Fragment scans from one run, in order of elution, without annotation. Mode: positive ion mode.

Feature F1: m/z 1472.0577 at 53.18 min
strong (>30%): 782.541 690.545
medium (5-30%): 796.594 1413.066 965.487
weak (<5%): 704.558 873.731 783.451

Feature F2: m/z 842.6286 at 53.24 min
strong (>30%): 657.579
medium (5-30%): 183.985 656.628 655.514
weak (<5%): 784.628 701.679 658.547 824.655 782.652

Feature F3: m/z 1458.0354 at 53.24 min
strong (>30%): 768.829 1399.035 575.503 577.824 740.660 716.491 717.627 600.523 1109.298 1414.108 690.634 883.673 576.627 767.732

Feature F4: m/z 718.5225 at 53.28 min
strong (>30%): 577.525
medium (5-30%): 576.559 575.528
weak (<5%): 184.023 578.279 549.537

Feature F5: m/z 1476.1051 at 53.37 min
strong (>30%): 785.580 691.539 786.557 784.618 690.509 692.556
medium (5-30%): 799.556 969.706 705.593 798.755 800.648 1417.187 706.645 874.670

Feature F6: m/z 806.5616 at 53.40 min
strong (>30%): 747.464 184.014
medium (5-30%): 623.522
weak (<5%): 748.463

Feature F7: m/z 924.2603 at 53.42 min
strong (>30%): 889.077 429.074 355.016
medium (5-30%): 445.065 371.053 340.973 503.164 281.073 267.032 519.235 651.100
weak (<5%): 428.415 325.033 889.867

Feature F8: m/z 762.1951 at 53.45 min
strong (>30%): 184.072
medium (5-30%): 185.076 186.076 621.482 164.007
weak (<5%): 187.080 357.065 719.459 124.999 599.497 120.966

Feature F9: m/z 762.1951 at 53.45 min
strong (>30%): 184.014 621.492 719.412 184.982 372.998 354.984
medium (5-30%): 371.084 447.085 186.012 357.089 431.000 372.118 356.061 445.018

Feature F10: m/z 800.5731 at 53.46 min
strong (>30%): 782.572 184.033
medium (5-30%): 741.564 659.559 740.597 617.565 415.388
weak (<5%): 615.675 783.549 520.477 616.653 416.380 599.666

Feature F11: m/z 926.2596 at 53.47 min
strong (>30%): 891.154 431.101
medium (5-30%): 429.033 430.093 355.086 357.082 732.502 785.692 784.619 889.857 281.026 445.136 340.946 355.979

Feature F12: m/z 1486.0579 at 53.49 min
strong (>30%): 780.725 678.655 728.688 702.475 690.629 796.593 706.602 704.692 785.567 627.592 766.583 1427.009 720.705 808.909

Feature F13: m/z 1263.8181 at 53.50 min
strong (>30%): 784.705 480.427 955.775 956.720 613.700
medium (5-30%): 494.434 793.792 1204.829 794.708 887.796 632.725 614.921 506.346 1245.843

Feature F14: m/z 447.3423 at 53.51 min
strong (>30%): 289.048 141.075 307.159
medium (5-30%): 85.104 99.079 431.096 149.027
weak (<5%): 429.405

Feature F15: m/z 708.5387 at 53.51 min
strong (>30%): 184.072
medium (5-30%): 185.076 186.077

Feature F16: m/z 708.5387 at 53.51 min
strong (>30%): 183.969
medium (5-30%): 184.942 185.931

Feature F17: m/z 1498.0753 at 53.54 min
strong (>30%): 808.524 690.518 791.609
medium (5-30%): 707.587 792.561 822.619 704.642 790.761 1438.955 708.645 806.741 991.580 706.627 691.325

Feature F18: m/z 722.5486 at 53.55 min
strong (>30%): 184.072
medium (5-30%): 185.076 186.076
weak (<5%): 124.999 362.242

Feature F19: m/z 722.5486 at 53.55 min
strong (>30%): 364.183 362.226 184.013 359.334
medium (5-30%): 704.658 185.044 663.628 365.170 186.018
weak (<5%): 539.566 581.759 624.691 479.016 387.392

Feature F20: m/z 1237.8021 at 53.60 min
strong (>30%): 930.901 929.660 766.721 758.684 1195.550
medium (5-30%): 767.881 416.341 590.723 587.641 768.954 604.621 586.869 1083.375 480.511

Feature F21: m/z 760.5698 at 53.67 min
strong (>30%): 184.016
medium (5-30%): 184.961 186.008
weak (<5%): 355.084 376.293 371.150

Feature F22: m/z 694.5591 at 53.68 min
strong (>30%): 184.072
medium (5-30%): 185.076 186.076
weak (<5%): 124.999

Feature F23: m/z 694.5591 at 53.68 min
strong (>30%): 184.003 184.999
medium (5-30%): 185.996

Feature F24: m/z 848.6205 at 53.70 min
strong (>30%): 788.552 183.993 830.594 625.577
medium (5-30%): 790.659 789.689 707.659 198.067 566.384 701.307 184.968 544.681 564.281 720.623

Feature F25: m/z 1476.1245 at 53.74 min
strong (>30%): 693.562 785.604 746.550 692.514 732.629 694.598 786.669 784.589
medium (5-30%): 758.664 720.637 1419.070 800.584 799.635 707.687

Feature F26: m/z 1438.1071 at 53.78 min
strong (>30%): 692.542 746.588
medium (5-30%): 706.594 929.649 760.595 732.670 747.592 1379.020
weak (<5%): 693.478 875.712

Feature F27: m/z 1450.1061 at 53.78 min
strong (>30%): 692.550 758.559
medium (5-30%): 772.628 706.551 941.611 1390.950
weak (<5%): 759.683 875.567 693.199 691.633 760.621

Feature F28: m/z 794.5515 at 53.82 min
strong (>30%): 184.072
medium (5-30%): 185.076 653.537 186.076
weak (<5%): 124.999 265.270 264.268

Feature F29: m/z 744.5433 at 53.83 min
strong (>30%): 603.519
medium (5-30%): 183.989 602.543 575.537 601.550
weak (<5%): 604.201 726.534 185.067

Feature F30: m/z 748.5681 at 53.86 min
strong (>30%): 184.023 364.227
medium (5-30%): 185.045 385.238 185.985 388.224 730.524 624.457
weak (<5%): 390.266 362.253 361.348

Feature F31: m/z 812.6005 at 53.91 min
strong (>30%): 184.008 753.453
medium (5-30%): 184.999 794.552 186.009 627.512
weak (<5%): 671.615 725.624 208.016

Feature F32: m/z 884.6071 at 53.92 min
strong (>30%): 184.022
medium (5-30%): 825.619 824.567
weak (<5%): 866.623 550.307 598.527 479.426 574.386

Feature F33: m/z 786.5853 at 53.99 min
strong (>30%): 183.987
medium (5-30%): 184.988 185.953

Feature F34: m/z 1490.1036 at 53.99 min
strong (>30%): 784.587 706.548
medium (5-30%): 798.557 732.567 720.602 1431.120 889.560 758.665
weak (<5%): 967.602 785.560 705.623 746.663

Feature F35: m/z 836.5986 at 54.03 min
strong (>30%): 184.016
medium (5-30%): 185.051 651.533 186.031

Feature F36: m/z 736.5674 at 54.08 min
strong (>30%): 184.072
medium (5-30%): 185.076 186.076
weak (<5%): 124.999

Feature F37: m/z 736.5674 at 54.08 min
strong (>30%): 184.001
medium (5-30%): 184.994 186.002

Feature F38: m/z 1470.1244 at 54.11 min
strong (>30%): 735.586 736.599 734.611
medium (5-30%): 749.587 750.585 918.662 748.609 1411.074
weak (<5%): 919.762 917.665

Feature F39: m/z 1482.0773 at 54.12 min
strong (>30%): 747.566 748.547 735.545 734.618 736.570 746.567 766.658 716.577
medium (5-30%): 761.605 1423.242 749.561 760.665 750.699 919.872

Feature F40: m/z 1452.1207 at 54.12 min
strong (>30%): 718.601 734.576
medium (5-30%): 748.605 732.647 917.610 717.616 735.564 1393.109 736.657
weak (<5%): 716.586 901.631 719.545

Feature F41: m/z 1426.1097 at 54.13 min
strong (>30%): 692.570 693.582 735.594 734.574
medium (5-30%): 748.556 707.636 749.637 706.598 918.628 917.660 1368.060
weak (<5%): 875.581 876.710 694.373

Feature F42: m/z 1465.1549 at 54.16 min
strong (>30%): 917.612 734.599 731.625
medium (5-30%): 748.656
weak (<5%): 745.718 713.661 914.636 1406.176 858.649 837.687

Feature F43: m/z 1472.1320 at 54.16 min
strong (>30%): 184.072
medium (5-30%): 185.076 186.076
weak (<5%): 124.999 736.572

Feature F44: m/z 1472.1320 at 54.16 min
strong (>30%): 736.575 737.568 735.603
medium (5-30%): 734.577 738.546 750.686 751.589 749.599 1413.052 920.720 919.696
weak (<5%): 752.577 748.642 918.712

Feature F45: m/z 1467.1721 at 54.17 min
strong (>30%): 734.693 917.674 735.562 732.811 731.660 919.783 918.666 733.651 736.724
medium (5-30%): 1408.365 494.342 915.854 749.775 857.691

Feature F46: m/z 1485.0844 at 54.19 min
strong (>30%): 718.658 767.672 719.678 766.549 750.539 692.621 735.555 734.523
medium (5-30%): 751.859 768.735 1425.978 793.578 792.744 716.685

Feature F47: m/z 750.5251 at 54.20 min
strong (>30%): 365.258 364.238 366.263 386.283 732.606 387.352
medium (5-30%): 385.320 184.069 198.132
weak (<5%): 733.634 609.674 691.684 266.309

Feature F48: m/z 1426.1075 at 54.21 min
strong (>30%): 692.526 734.538
medium (5-30%): 748.652 706.565 917.721 1367.001
weak (<5%): 875.686 735.467

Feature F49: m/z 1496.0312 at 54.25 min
strong (>30%): 762.687 1128.893 736.638 734.665 760.737 1113.246
medium (5-30%): 761.602 735.594 1437.241 751.936 1001.458 775.788 748.543 492.304

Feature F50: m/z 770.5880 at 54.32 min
strong (>30%): 727.514 184.013
medium (5-30%): 184.992 629.576 185.980 647.579 505.330 386.220
weak (<5%): 728.456 487.324 530.323

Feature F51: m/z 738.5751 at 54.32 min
strong (>30%): 184.072 186.076 185.076
medium (5-30%): 187.080
weak (<5%): 124.999

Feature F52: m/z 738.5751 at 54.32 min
strong (>30%): 183.991 184.968 185.971
medium (5-30%): 187.093 720.448
weak (<5%): 188.021 510.415 499.275 480.399

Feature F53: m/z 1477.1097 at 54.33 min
strong (>30%): 743.670 742.732 735.657 734.663
medium (5-30%): 757.703 736.275 748.631 1418.306 917.665 756.903 925.841 827.633
weak (<5%): 784.705 749.689

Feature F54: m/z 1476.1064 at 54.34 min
strong (>30%): 742.633 734.712
medium (5-30%): 756.684 748.701 917.719 925.897
weak (<5%): 1417.134

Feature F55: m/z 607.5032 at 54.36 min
strong (>30%): 279.212
medium (5-30%): 551.406 589.416 590.564
weak (<5%): 309.251 277.290 495.436 281.320 279.996 311.274 291.294 223.111 173.209 185.178

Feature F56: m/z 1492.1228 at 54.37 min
strong (>30%): 735.612 758.637 734.590 759.684
medium (5-30%): 1434.128 942.281 773.667 772.599 749.694 748.616 917.768
weak (<5%): 944.633 699.391 757.646

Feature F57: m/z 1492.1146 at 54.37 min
strong (>30%): 758.587 734.660
medium (5-30%): 772.616 757.619 756.553 748.737
weak (<5%): 941.763 759.610 858.559 441.397 735.659 747.597 1112.431 698.904

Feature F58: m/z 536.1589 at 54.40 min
strong (>30%): 299.060 149.044 281.049
medium (5-30%): 344.974 415.034 167.054 359.026 221.083 223.062 239.093 225.041 341.016
weak (<5%): 326.964 355.067

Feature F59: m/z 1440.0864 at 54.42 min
strong (>30%): 734.594 706.580
medium (5-30%): 720.641 748.658 889.577
weak (<5%): 1381.149 917.776 735.684 707.387 736.881 705.607

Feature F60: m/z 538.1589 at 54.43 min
strong (>30%): 301.057 299.060 149.044 417.032 283.046 300.060 281.049
medium (5-30%): 346.972 167.054 361.024 282.050 151.040 344.974 415.033

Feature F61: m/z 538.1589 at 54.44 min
strong (>30%): 521.112 505.084
medium (5-30%): 283.008 280.996
weak (<5%): 282.024 519.925 521.902

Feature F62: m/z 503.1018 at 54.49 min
strong (>30%): 149.044 299.060 344.974 281.049 167.054 415.034
medium (5-30%): 359.026 221.083 239.094 341.016 326.964
weak (<5%): 264.267

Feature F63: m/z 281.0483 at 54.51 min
strong (>30%): 281.049
medium (5-30%): 265.018
weak (<5%): 266.998

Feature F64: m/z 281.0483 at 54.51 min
strong (>30%): 263.194 222.040
medium (5-30%): 135.008 238.165 265.136 193.040 244.916 137.115 263.975 223.177 177.042 246.176 203.112
weak (<5%): 154.127

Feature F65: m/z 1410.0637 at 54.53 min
strong (>30%): 859.630 858.556
medium (5-30%): 308.113 734.801 676.616
weak (<5%): 860.490 735.710 1392.014 692.535 479.534 917.660 706.583

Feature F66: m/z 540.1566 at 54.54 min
strong (>30%): 523.134 507.093
medium (5-30%): 283.023 285.002
weak (<5%): 283.996 281.016 282.030 521.989 506.287 524.146

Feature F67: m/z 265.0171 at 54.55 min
strong (>30%): 265.018
weak (<5%): 254.961 248.985 249.996 190.185 108.135

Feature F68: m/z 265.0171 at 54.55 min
strong (>30%): 247.232
medium (5-30%): 237.226 207.110 230.103 173.027 164.958 178.839 204.015 149.035 223.217 95.080 169.131 163.090 155.088

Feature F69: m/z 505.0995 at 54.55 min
strong (>30%): 149.044 301.058 299.060 346.971 417.032 167.054
medium (5-30%): 281.048 283.047 300.060 361.027 151.041 221.082 344.972 241.089

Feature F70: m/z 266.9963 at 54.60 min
strong (>30%): 248.977 95.085 258.918 255.268 109.101 161.936 219.019 160.059

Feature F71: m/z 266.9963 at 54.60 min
strong (>30%): 249.166 231.255
medium (5-30%): 112.146 167.110 207.097 97.109 85.055 159.162 196.194 156.166 211.201 249.936 239.139 213.044

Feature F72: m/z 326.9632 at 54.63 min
strong (>30%): 250.947
medium (5-30%): 271.223 281.132 267.067 150.982 197.184 266.334 309.216 196.176 251.839
weak (<5%): 200.852 247.105 269.178 270.212

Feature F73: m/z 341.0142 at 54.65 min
strong (>30%): 325.007 285.296 325.986
medium (5-30%): 266.790 109.077 323.336 281.327 305.362 97.091 99.022 248.255 82.981 213.215 299.323

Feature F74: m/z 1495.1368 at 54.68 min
strong (>30%): 760.604 761.611 734.597 735.611
medium (5-30%): 775.696 774.608 749.613 748.620 1436.095 944.679 918.755
weak (<5%): 917.658 943.623

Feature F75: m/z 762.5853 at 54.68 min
strong (>30%): 184.027
medium (5-30%): 184.998 186.057

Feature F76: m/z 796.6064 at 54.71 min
strong (>30%): 183.988
medium (5-30%): 184.993 753.478 185.983
weak (<5%): 655.604

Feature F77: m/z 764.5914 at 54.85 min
strong (>30%): 184.072 186.076 185.076
medium (5-30%): 187.080
weak (<5%): 124.999

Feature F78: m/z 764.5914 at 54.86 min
strong (>30%): 184.014 185.996 185.005
medium (5-30%): 187.019
weak (<5%): 623.584 721.448

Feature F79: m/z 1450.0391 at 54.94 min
strong (>30%): 760.580 690.548 774.783
medium (5-30%): 716.661 689.502 734.612 724.780 899.457
weak (<5%): 875.578 874.613 987.906 1391.345

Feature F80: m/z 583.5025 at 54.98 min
strong (>30%): 279.264
medium (5-30%): 565.554 269.215 491.573 285.245 203.069 509.545 201.129 425.454 267.233 277.290 547.709
weak (<5%): 297.269 271.200

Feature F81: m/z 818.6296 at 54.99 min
strong (>30%): 677.590 760.594
medium (5-30%): 183.990
weak (<5%): 800.591 759.654 758.692 761.530

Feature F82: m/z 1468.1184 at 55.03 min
strong (>30%): 734.580 735.589
medium (5-30%): 748.621 749.693 918.642
weak (<5%): 708.608 1410.129 917.640 762.650 761.638 736.518

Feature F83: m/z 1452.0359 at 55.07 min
strong (>30%): 692.651 760.576
medium (5-30%): 774.735 718.573 706.562 1392.969 693.314 943.831 761.781
weak (<5%): 875.889 748.621 734.515 367.295 763.664

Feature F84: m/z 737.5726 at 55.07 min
strong (>30%): 184.072 185.076
medium (5-30%): 186.076 124.999
weak (<5%): 187.080

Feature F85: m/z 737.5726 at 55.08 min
strong (>30%): 184.006 185.041
medium (5-30%): 186.018
weak (<5%): 187.023 498.443 499.267 596.665

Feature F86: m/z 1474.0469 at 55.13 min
strong (>30%): 714.686
medium (5-30%): 1206.824 735.959 744.994 972.986 768.720 760.437 873.560 591.287 1430.259 583.703 1411.498 794.377 738.459

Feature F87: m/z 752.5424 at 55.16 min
strong (>30%): 365.245 364.243 366.237 388.276 734.542 389.326
medium (5-30%): 387.453 611.526 391.234 390.281 392.295 362.304
weak (<5%): 361.254 583.623

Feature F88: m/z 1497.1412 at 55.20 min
strong (>30%): 735.592 736.595 762.602 761.599 734.611 763.589 760.585 737.677
medium (5-30%): 776.616 775.623 1438.039 749.614 750.648 748.684

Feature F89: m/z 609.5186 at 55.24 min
strong (>30%): 279.231
medium (5-30%): 591.562 355.043 305.305 279.861 261.276 277.185 311.175
weak (<5%): 293.228 281.134 331.279 199.136 213.092 535.690

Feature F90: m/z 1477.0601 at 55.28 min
strong (>30%): 717.795 761.437 1418.126 716.659 776.442 364.167
medium (5-30%): 774.624 731.514 760.113 735.646 742.638 770.618 765.644 719.863

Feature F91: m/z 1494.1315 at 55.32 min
strong (>30%): 760.609 734.567
medium (5-30%): 748.601 774.634 943.686 1435.072 917.730

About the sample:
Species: Mus musculus
Sample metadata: strain: C57BL/6J; method: LC-MS/MS lipidomics, HSS T3 column, Velos Orbitrap, positive mode; material: lung
Data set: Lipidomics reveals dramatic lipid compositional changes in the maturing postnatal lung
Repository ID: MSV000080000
